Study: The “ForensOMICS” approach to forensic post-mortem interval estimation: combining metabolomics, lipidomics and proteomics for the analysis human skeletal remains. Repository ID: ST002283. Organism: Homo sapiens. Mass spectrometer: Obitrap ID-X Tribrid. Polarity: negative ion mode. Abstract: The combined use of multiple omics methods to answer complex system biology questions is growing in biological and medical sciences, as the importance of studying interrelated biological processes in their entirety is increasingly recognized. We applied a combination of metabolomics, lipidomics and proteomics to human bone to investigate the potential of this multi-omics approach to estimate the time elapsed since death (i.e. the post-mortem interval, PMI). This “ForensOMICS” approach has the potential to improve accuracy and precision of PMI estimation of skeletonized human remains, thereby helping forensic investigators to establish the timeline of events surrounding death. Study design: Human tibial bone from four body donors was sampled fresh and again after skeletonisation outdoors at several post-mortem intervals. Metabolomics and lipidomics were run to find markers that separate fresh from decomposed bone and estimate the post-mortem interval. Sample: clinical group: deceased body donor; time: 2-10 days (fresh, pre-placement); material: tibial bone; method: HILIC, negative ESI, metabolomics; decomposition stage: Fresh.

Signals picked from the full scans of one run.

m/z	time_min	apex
791.563	7.85	4.2e4
531.371	7.85	4.0e4
809.648	7.86	1.7e5
967.679	7.86	1.3e5
755.565	7.86	8.7e4
1018.760	7.86	4.0e4
759.521	7.86	3.9e4
793.579	7.87	1.2e5
368.245	7.87	6.1e4
1103.706	7.87	4.1e4
829.641	7.87	3.9e4
439.352	7.87	3.7e4
889.637	7.87	2.2e5
559.344	7.87	1.3e5
1061.710	7.87	9.9e4
1044.701	7.87	9.1e4
994.687	7.87	8.5e4
815.562	7.87	7.8e4
904.650	7.87	7.7e4
891.690	7.87	5.5e4
1042.692	7.87	5.0e4
795.595	7.88	2.2e5
912.682	7.88	2.1e5
607.456	7.88	1.4e5
1125.702	7.88	1.1e5
857.601	7.88	8.7e4
883.644	7.88	7.4e4
1048.684	7.88	5.0e4
797.599	7.88	4.8e4
788.577	7.89	1.4e5
545.455	7.89	1.4e5
817.578	7.89	1.1e5
905.705	7.89	9.6e4
865.674	7.89	9.3e4
861.678	7.89	6.7e4
582.878	7.89	4.6e4
1181.934	7.89	4.2e4
1026.691	7.89	4.1e4
862.676	7.90	1.9e5
1043.699	7.90	1.1e5
893.630	7.90	7.4e4
1182.937	7.90	6.3e4
871.550	7.90	5.3e4
1067.850	7.90	4.9e4
560.347	7.90	4.8e4
820.596	7.90	4.5e4
1036.696	7.90	4.2e4
892.695	7.90	4.1e4
517.298	7.90	4.0e4
818.587	7.91	1.9e5
445.258	7.91	1.3e5
876.624	7.91	9.3e4
903.649	7.91	6.9e4
356.279	7.91	6.4e4
874.609	7.91	5.8e4
771.552	7.91	5.0e4
1049.687	7.91	5.0e4
1065.737	7.91	4.0e4
923.637	7.91	4.0e4
446.904	7.92	1.2e5
604.456	7.92	1.1e5
1009.789	7.92	8.1e4
406.269	7.92	7.8e4
1099.684	7.92	7.7e4
1126.704	7.92	7.3e4
1053.716	7.92	5.1e4
1002.733	7.92	4.1e4
623.450	7.93	1.5e5
780.598	7.94	8.9e4
1047.679	7.94	4.6e4
1035.803	7.96	1.3e5
832.565	7.97	1.0e5
1124.726	7.98	1.0e5
695.544	7.98	1.0e5
951.707	7.98	9.0e4
816.629	7.98	5.1e4
634.540	8.00	3.8e4
1000.711	8.00	3.7e4
1019.699	8.01	2.2e5
607.456	8.01	1.4e5
858.580	8.01	1.4e5
815.626	8.01	1.1e5
952.713	8.01	8.8e4
903.691	8.01	7.2e4
867.652	8.01	6.2e4
880.616	8.01	6.0e4
586.495	8.01	4.2e4
1011.763	8.02	8.8e4
769.544	8.02	8.8e4
509.350	8.02	4.1e4
755.566	8.02	4.1e4
1069.718	8.02	4.1e4
1024.771	8.02	3.8e4
933.662	8.03	2.0e5
976.677	8.03	8.2e4
906.632	8.03	6.7e4
783.560	8.03	5.9e4
810.647	8.03	5.5e4
652.511	8.04	1.4e5
769.581	8.04	1.3e5
577.496	8.04	8.8e4
623.534	8.04	8.2e4
1035.687	8.04	6.7e4
1176.757	8.04	4.2e4
679.549	8.05	8.8e4
814.591	8.05	5.5e4
750.541	8.05	5.1e4
816.609	8.06	1.7e5
934.664	8.06	1.2e5
975.675	8.06	1.1e5
871.548	8.06	4.8e4
791.563	8.06	3.9e4
840.609	8.06	3.8e4
868.620	8.06	3.7e4
1020.702	8.07	1.6e5
879.616	8.07	9.4e4
1150.742	8.07	8.6e4
1010.793	8.07	5.9e4
1017.685	8.07	5.8e4
809.647	8.07	4.8e4
1073.814	8.07	4.0e4
1034.793	8.07	3.8e4
591.461	8.08	1.7e5
440.887	8.08	7.1e4
925.651	8.08	5.5e4
581.432	8.08	4.5e4
1075.757	8.08	4.0e4
897.566	8.08	3.9e4
829.578	8.09	1.5e5
977.725	8.09	1.3e5
700.526	8.09	7.7e4
1064.727	8.09	5.7e4
665.534	8.09	4.5e4
786.571	8.09	3.8e4
1036.807	8.10	9.8e4
867.617	8.10	6.0e4
1000.719	8.10	4.0e4
862.675	8.11	2.0e5
1041.718	8.11	1.8e5
813.622	8.11	1.2e5
885.564	8.11	7.7e4
832.628	8.11	6.9e4
879.548	8.11	5.6e4
1025.687	8.11	4.9e4
893.629	8.11	4.5e4
861.678	8.11	4.1e4
797.601	8.12	1.2e5
1196.953	8.12	6.6e4
867.654	8.12	5.0e4
904.694	8.12	4.4e4
690.391	8.12	4.1e4
1065.730	8.12	4.0e4
985.749	8.13	1.6e5
1027.704	8.13	1.6e5
929.681	8.13	1.3e5
1015.697	8.13	9.7e4
514.891	8.13	8.0e4
1081.863	8.13	6.7e4
1195.949	8.13	5.0e4
583.511	8.13	4.2e4
1008.694	8.13	4.2e4
910.665	8.14	1.8e5
993.683	8.14	1.4e5
1002.692	8.14	1.1e5
686.427	8.14	9.8e4
958.696	8.14	4.9e4
1165.258	8.14	4.9e4
1012.767	8.14	4.9e4
755.544	8.14	3.8e4
903.652	8.15	1.4e5
1042.720	8.15	1.0e5
1009.689	8.15	4.8e4
1014.727	8.16	1.1e5
970.747	8.16	1.1e5
664.511	8.16	9.3e4
916.694	8.16	7.8e4
1071.730	8.16	6.1e4
635.535	8.16	5.3e4
757.560	8.16	4.0e4
710.501	8.17	1.7e5
494.359	8.17	1.6e5
865.593	8.17	5.4e4
911.581	8.17	5.4e4
508.874	8.17	5.0e4
1107.881	8.17	4.8e4
808.632	8.18	5.8e4
1040.745	8.18	3.8e4
378.917	8.19	1.7e5
1001.689	8.19	1.7e5
384.933	8.19	1.0e5
452.921	8.19	8.4e4
689.392	8.19	6.9e4
618.351	8.19	4.2e4
831.560	8.19	4.1e4
665.514	8.19	3.9e4
1046.717	8.20	1.6e5
957.694	8.20	9.7e4
855.614	8.20	6.8e4
1026.691	8.20	3.9e4
1028.708	8.21	1.0e5
864.658	8.21	9.3e4
610.539	8.21	6.6e4
576.862	8.21	4.5e4
769.581	8.21	1.4e5
783.561	8.21	1.1e5
951.668	8.21	8.9e4
1101.699	8.21	7.1e4
1053.718	8.21	5.6e4
1039.739	8.21	5.3e4
759.522	8.21	5.2e4
1079.711	8.21	5.1e4
791.562	8.21	4.6e4
756.462	8.21	4.4e4
511.174	8.21	4.3e4
717.566	8.21	4.2e4
719.571	8.21	4.1e4
792.566	8.21	4.0e4
985.694	8.22	2.0e5
915.652	8.22	1.5e5
1038.711	8.22	7.5e4
868.651	8.22	7.3e4
896.650	8.22	7.0e4
825.607	8.22	6.9e4
827.582	8.22	6.5e4
844.633	8.22	6.2e4
887.623	8.22	6.0e4
932.645	8.22	3.6e4
563.339	8.24	1.9e5
817.646	8.24	1.2e5
609.345	8.24	1.0e5
813.608	8.24	7.4e4
890.673	8.24	6.2e4
1072.735	8.24	6.0e4
942.669	8.24	5.8e4
879.549	8.24	5.0e4
1026.747	8.24	4.7e4
1070.869	8.24	4.6e4
875.622	8.24	2.1e5
709.560	8.24	2.1e5
874.574	8.24	1.6e5
907.721	8.24	9.6e4
853.599	8.24	6.7e4
873.566	8.24	6.6e4
885.565	8.24	6.5e4
1082.867	8.24	4.8e4
1184.952	8.24	4.3e4
954.770	8.24	3.6e4
795.559	8.25	2.1e5
1055.735	8.25	1.0e5
935.718	8.25	5.0e4
947.535	8.25	3.6e4
881.633	8.26	1.4e5
941.667	8.26	9.9e4
930.708	8.26	5.9e4
1039.703	8.26	5.6e4
867.547	8.26	5.2e4
773.565	8.26	4.4e4
900.640	8.26	3.9e4
901.639	8.27	1.5e5
895.646	8.27	7.6e4
908.726	8.27	6.2e4
895.570	8.27	6.1e4
622.539	8.28	5.4e4
1183.950	8.28	5.0e4
968.686	8.28	4.2e4
606.321	8.28	3.9e4
821.571	8.29	1.9e5
961.551	8.29	1.1e5
968.574	8.29	1.0e5
905.632	8.29	8.3e4
861.579	8.29	6.7e4
907.647	8.30	1.6e5
781.580	8.30	1.3e5
743.602	8.30	8.9e4
902.641	8.30	8.9e4
948.659	8.30	8.4e4
933.583	8.30	8.2e4
939.599	8.30	7.9e4
1029.538	8.30	6.2e4
905.565	8.30	4.5e4
889.553	8.30	4.3e4
477.342	8.30	4.2e4
826.565	8.30	3.9e4
1167.920	8.31	1.4e5
1062.742	8.31	1.3e5
827.639	8.31	6.8e4
909.702	8.31	6.1e4
936.726	8.31	5.7e4
793.595	8.32	8.0e4
996.773	8.32	6.8e4
867.615	8.32	4.4e4
969.579	8.32	4.0e4
823.588	8.33	1.4e5
847.627	8.33	1.4e5
1073.746	8.33	9.8e4
795.635	8.33	9.6e4
733.438	8.33	7.8e4
850.608	8.33	7.5e4
997.770	8.33	7.1e4
891.691	8.33	6.0e4
949.662	8.33	5.4e4
1069.811	8.33	4.1e4
823.665	8.33	3.8e4
1193.935	8.34	1.2e5
1088.756	8.34	1.0e5
643.374	8.34	9.9e4
795.630	8.34	8.6e4
958.696	8.34	6.2e4
979.776	8.34	5.4e4
832.450	8.34	4.6e4
790.404	8.34	3.9e4
929.703	8.35	9.4e4
789.553	8.35	8.7e4
985.613	8.35	6.2e4
845.629	8.36	1.2e5
849.604	8.36	1.0e5
793.635	8.36	1.0e5
954.731	8.36	6.8e4
931.645	8.36	5.0e4
1051.702	8.36	4.7e4
873.650	8.36	4.4e4
690.391	8.36	4.1e4
767.577	8.36	4.0e4
844.632	8.36	3.9e4
888.655	8.37	8.3e4
519.389	8.37	8.2e4
795.930	8.37	4.9e4
783.392	8.37	4.3e4
994.589	8.37	4.2e4
852.656	8.38	1.3e5
954.646	8.38	3.7e4
1060.732	8.39	2.2e5
709.560	8.39	1.1e5
927.661	8.39	8.2e4
819.613	8.39	7.1e4
1127.716	8.39	6.0e4
754.548	8.39	5.8e4
959.597	8.39	5.5e4
805.578	8.40	2.0e5
655.495	8.40	7.6e4
869.638	8.40	6.1e4
913.607	8.40	5.2e4
794.612	8.40	5.1e4
1037.710	8.41	1.0e5
965.612	8.41	8.8e4
813.607	8.41	6.3e4
1183.948	8.41	3.9e4
1063.732	8.41	9.0e4
760.579	8.41	5.8e4
769.613	8.42	7.5e4
874.644	8.42	4.9e4
850.644	8.42	4.4e4
961.551	8.43	1.3e5
744.552	8.43	1.1e5
967.569	8.43	7.4e4
755.545	8.43	4.6e4
873.605	8.43	4.2e4
927.605	8.43	4.0e4
633.341	8.43	3.8e4
477.342	8.43	3.6e4
895.645	8.44	1.0e5
1012.710	8.44	9.5e4
948.662	8.44	8.2e4
890.670	8.44	7.3e4
889.552	8.44	4.9e4
682.512	8.44	4.8e4
881.672	8.44	4.3e4
598.539	8.45	1.2e5
861.606	8.45	5.1e4
649.370	8.45	4.0e4
568.529	8.46	1.3e5
759.576	8.46	8.1e4
1039.730	8.47	1.3e5
987.566	8.47	1.1e5
847.664	8.47	6.5e4
1121.896	8.48	2.1e5
880.657	8.48	1.7e5
847.580	8.48	1.2e5
882.634	8.48	1.1e5
1088.759	8.48	1.0e5
1074.751	8.48	8.2e4
887.593	8.48	6.6e4
869.627	8.48	6.4e4
848.667	8.48	6.3e4
927.670	8.48	6.2e4
782.614	8.48	5.1e4
1055.553	8.48	4.9e4
903.606	8.48	4.2e4
842.651	8.49	9.3e4
974.678	8.49	6.9e4
783.390	8.49	6.5e4
795.934	8.49	6.0e4
929.699	8.51	8.7e4
819.595	8.51	6.8e4
993.584	8.51	6.5e4
876.623	8.51	5.0e4
868.653	8.52	1.3e5
757.560	8.52	1.0e5
906.667	8.52	9.8e4
681.509	8.52	9.5e4
